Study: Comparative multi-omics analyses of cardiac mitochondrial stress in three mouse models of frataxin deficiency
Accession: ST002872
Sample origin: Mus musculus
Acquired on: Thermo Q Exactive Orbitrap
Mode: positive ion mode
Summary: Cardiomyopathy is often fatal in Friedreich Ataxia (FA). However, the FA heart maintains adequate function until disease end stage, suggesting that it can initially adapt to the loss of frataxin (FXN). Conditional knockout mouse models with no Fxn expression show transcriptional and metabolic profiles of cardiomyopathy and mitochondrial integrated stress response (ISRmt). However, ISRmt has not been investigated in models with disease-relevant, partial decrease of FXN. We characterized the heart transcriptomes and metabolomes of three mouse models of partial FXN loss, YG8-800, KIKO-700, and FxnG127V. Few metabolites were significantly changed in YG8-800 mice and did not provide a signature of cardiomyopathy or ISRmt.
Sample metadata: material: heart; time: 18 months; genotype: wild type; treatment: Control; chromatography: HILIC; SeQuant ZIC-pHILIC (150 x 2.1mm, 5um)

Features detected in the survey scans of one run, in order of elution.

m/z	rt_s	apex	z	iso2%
184.060	724	4.4e4	-	-
372.045	724	4.2e4	-	-
274.068	724	4.1e4	-	-
394.027	724	4.1e4	-	-
680.050	724	3.8e4	-	-
130.097	724	3.6e4	-	-
367.004	724	3.3e4	-	-
248.032	724	3.1e4	-	-
288.065	724	3.1e4	-	-
470.047	725	2.8e5	1	-
486.053	725	2.0e5	-	-
380.112	725	1.4e5	-	-
509.999	725	9.7e4	-	-
212.087	725	9.7e4	-	-
388.998	725	9.0e4	-	-
231.026	725	7.1e4	-	-
353.020	725	6.6e4	-	-
320.074	725	6.4e4	-	-
210.977	725	4.9e4	-	-
298.035	725	4.8e4	-	-
322.025	725	4.7e4	-	-
421.077	725	4.6e4	-	-
241.227	725	4.6e4	-	-
411.152	725	4.0e4	-	-
658.067	725	3.9e4	-	-
375.002	725	3.8e4	-	-
540.992	725	3.7e4	-	-
181.037	725	3.5e4	-	-
224.083	725	3.5e4	-	-
405.001	725	3.3e4	-	-
356.087	725	3.2e4	-	-
275.087	725	2.9e4	-	-
214.047	726	4.4e5	1	-
367.016	726	4.1e5	-	-
191.066	726	2.3e5	-	-
475.160	726	1.5e5	1	-
250.998	726	1.3e5	-	-
517.048	726	1.1e5	-	-
253.008	726	1.0e5	-	-
212.105	726	9.8e4	-	-
116.011	726	9.7e4	-	-
276.084	726	9.3e4	-	-
223.075	726	8.2e4	-	-
284.053	726	8.2e4	-	-
155.010	726	7.9e4	-	-
174.076	726	7.9e4	-	-
539.032	726	7.4e4	-	-
390.962	726	7.1e4	-	-
156.066	726	7.1e4	-	-
306.058	726	6.3e4	-	-
327.045	726	5.8e4	-	-
425.022	726	5.5e4	-	-
368.980	726	5.4e4	-	-
248.053	726	4.0e4	-	-
480.104	726	3.7e4	-	-
176.961	726	3.1e4	-	-
164.082	726	3.1e4	-	-
368.992	726	3.0e4	-	-
450.127	727	1.9e5	1	-
701.098	727	1.4e5	1	-
247.048	727	1.0e5	-	-
235.092	727	7.9e4	-	-
257.000	727	6.5e4	-	-
561.013	727	6.1e4	-	-
473.145	727	5.6e4	-	-
582.061	729	1.2e5	1	-
732.092	729	7.4e4	-	-
771.166	729	5.5e4	-	-
229.082	729	5.0e4	-	-
754.074	729	4.6e4	-	-
227.102	729	4.3e4	-	-
267.024	729	4.0e4	-	-
292.113	729	2.9e4	-	-
269.074	730	1.7e5	-	-
508.171	730	1.1e5	-	-
255.064	730	1.1e5	-	-
187.071	730	5.0e4	-	-
158.045	730	4.8e4	-	-
191.010	730	3.8e4	-	-
244.081	730	3.7e4	-	-
467.154	730	3.5e4	-	-
309.165	730	2.8e4	-	-
497.057	731	7.4e4	-	-
209.021	731	5.2e4	-	-
138.022	731	3.2e4	-	-
466.062	731	2.9e4	-	-
184.027	732	2.0e5	-	-
353.062	732	1.2e5	-	-
600.050	732	1.2e5	-	-
384.056	732	8.5e4	-	-
622.033	732	7.7e4	-	-
406.038	732	7.6e4	-	-
198.037	732	6.2e4	-	-
771.114	732	4.3e4	-	-
261.119	734	9.2e4	-	-
987.108	734	8.6e4	-	-
250.092	734	6.3e4	-	-
285.121	734	6.3e4	-	-
315.058	734	5.4e4	-	-
591.037	734	3.6e4	-	-
315.079	734	3.0e4	-	-
176.055	735	1.7e5	-	-
234.025	735	1.5e5	-	-
216.014	735	5.9e4	-	-
347.025	735	5.4e4	-	-
97.028	735	5.3e4	-	-
339.070	735	5.1e4	-	-
519.127	735	4.3e4	-	-
327.029	735	3.1e4	-	-
423.182	735	2.9e4	-	-
293.097	736	1.6e5	-	-
569.055	736	1.6e5	1	-
267.172	736	1.0e5	-	-
212.032	736	8.7e4	-	-
661.054	736	8.6e4	-	-
774.053	736	3.4e4	-	-
423.131	737	4.9e5	1	-
205.155	737	3.0e5	1	-
423.078	737	2.8e5	-	-
342.069	737	2.1e5	1	-
195.016	737	6.6e4	-	-
383.084	737	6.2e4	-	-
850.107	737	5.5e4	-	-
210.076	737	4.4e4	-	-
194.033	737	4.3e4	-	-
684.118	737	4.3e4	-	-
559.106	737	3.5e4	-	-
752.072	739	1.9e5	1	-
214.099	739	1.6e5	1	-
213.040	739	1.4e5	-	-
194.048	739	8.3e4	-	-
290.020	739	8.2e4	-	-
536.079	739	7.4e4	-	-
458.129	739	5.4e4	-	-
159.113	739	4.8e4	-	-
71.007	739	3.1e4	-	-
428.060	740	4.0e5	-	-
213.094	740	9.3e4	-	-
684.255	740	6.7e4	-	-
347.097	740	6.0e4	-	-
450.005	740	5.6e4	-	-
213.016	740	3.4e4	-	-
178.123	740	3.3e4	-	-
639.124	741	4.3e5	1	8
389.132	741	2.1e5	-	-
322.073	741	1.8e5	-	-
97.028	741	8.4e4	-	-
97.076	741	4.0e4	-	-
329.005	741	3.9e4	-	-
278.087	741	3.3e4	-	-
758.220	741	3.0e4	-	-
152.037	741	2.9e4	-	-
510.027	742	3.0e5	1	13
491.032	742	2.4e5	1	14
506.013	742	1.7e5	1	-
212.084	742	1.3e5	-	-
732.076	742	1.1e5	1	-
107.007	742	9.5e4	-	-
95.006	742	7.9e4	-	-
225.072	742	6.9e4	-	-
296.097	742	4.9e4	-	-
208.075	742	4.0e4	-	-
468.017	742	4.0e4	-	-
95.004	742	3.2e4	-	-
84.057	742	2.9e4	-	-
877.046	743	1.8e5	1	-
136.056	743	8.3e4	-	-
286.068	743	4.9e4	-	-
263.087	743	3.3e4	-	-
165.051	745	4.2e5	-	-
428.013	745	2.5e5	-	-
615.154	745	2.2e5	1	-
262.068	745	1.5e5	-	-
338.076	745	1.4e5	-	-
672.071	745	8.0e4	-	-
735.119	745	3.3e4	-	-
212.091	746	2.3e5	-	-
132.071	746	9.1e4	-	-
246.109	746	8.0e4	-	-
199.180	746	6.4e4	-	-
215.157	746	5.4e4	-	-
343.164	746	4.4e4	-	-
183.061	746	4.3e4	-	-
237.054	746	4.3e4	-	-
158.118	746	3.1e4	-	-
249.054	746	3.1e4	-	-
164.057	747	1.4e5	-	-
255.064	747	1.2e5	-	-
422.036	747	9.5e4	-	-
668.078	747	7.0e4	-	-
227.115	747	5.6e4	-	-
161.071	747	3.2e4	-	-
177.088	747	2.9e4	-	-
625.115	748	2.8e5	1	-
335.073	748	1.5e5	-	-
874.096	748	1.1e5	1	-
405.009	748	6.0e4	-	-
386.231	748	5.0e4	-	-
443.047	748	4.2e4	-	-
899.026	748	2.9e4	-	-
